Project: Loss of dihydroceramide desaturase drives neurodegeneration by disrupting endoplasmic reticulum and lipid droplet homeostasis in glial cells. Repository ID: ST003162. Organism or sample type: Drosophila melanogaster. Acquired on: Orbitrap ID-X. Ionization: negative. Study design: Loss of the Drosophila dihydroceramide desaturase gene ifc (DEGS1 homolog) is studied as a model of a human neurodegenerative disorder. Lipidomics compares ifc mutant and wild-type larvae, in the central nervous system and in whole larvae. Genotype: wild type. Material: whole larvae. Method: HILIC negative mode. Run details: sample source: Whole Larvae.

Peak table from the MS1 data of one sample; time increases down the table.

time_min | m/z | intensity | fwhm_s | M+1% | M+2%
4.29 | 923.654 | 3.9e4 | 4 | - | -
4.29 | 170.028 | 2.1e4 | 8 | - | -
4.29 | 503.080 | 7.1e4 | 3 | - | -
4.29 | 337.054 | 5.5e4 | 8 | - | -
4.29 | 173.488 | 4.5e4 | 8 | - | -
4.29 | 130.041 | 2.4e4 | 3 | - | -
4.30 | 83.025 | 7.9e4 | 4 | - | -
4.30 | 141.021 | 6.3e4 | 25 | - | -
4.30 | 96.020 | 5.3e4 | 4 | - | -
4.30 | 357.032 | 3.5e4 | 8 | - | -
4.30 | 672.112 | 2.9e4 | 6 | - | -
4.30 | 74.991 | 1.4e4 | 8 | - | -
4.30 | 105.046 | 1.3e4 | 39 | - | -
4.30 | 142.026 | 1.3e4 | 4 | - | -
4.31 | 167.014 | 7.3e4 | 8 | - | -
4.31 | 167.030 | 5.8e4 | 8 | - | -
4.31 | 166.014 | 1.3e4 | 4 | - | -
4.32 | 243.062 | 2.9e4 | 15 | - | -
4.32 | 96.009 | 1.3e4 | 44 | - | -
4.32 | 136.943 | 6.8e4 | 23 | - | -
4.33 | 76.970 | 8.7e4 | 4 | - | -
4.34 | 123.902 | 4.4e4 | 11 | - | -
4.35 | 88.040 | 9.5e4 | 1 | - | -
4.35 | 503.080 | 1.9e4 | 2 | - | -
4.35 | 166.976 | 1.7e4 | 9 | - | -
4.35 | 92.025 | 3.9e4 | 2 | - | -
4.35 | 96.978 | 2.5e4 | 7 | - | -
4.35 | 130.041 | 2.1e4 | 2 | - | -
4.36 | 107.025 | 3.3e4 | 20 | - | -
4.37 | 167.017 | 1.0e5 | 3 | - | -
4.37 | 167.018 | 6.0e4 | 3 | - | -
4.37 | 242.078 | 3.1e4 | 14 | - | -
4.37 | 199.001 | 1.7e4 | 7 | - | -
4.38 | 76.970 | 8.0e4 | 3 | - | -
4.38 | 151.061 | 7.4e4 | 7 | - | -
4.38 | 124.015 | 1.4e5 | 4 | - | -
4.38 | 363.079 | 7.2e4 | 8 | - | -
4.38 | 92.025 | 4.0e4 | 2 | - | -
4.38 | 143.046 | 1.9e4 | 5 | - | -
4.40 | 196.054 | 4.0e4 | 9 | 25 | -
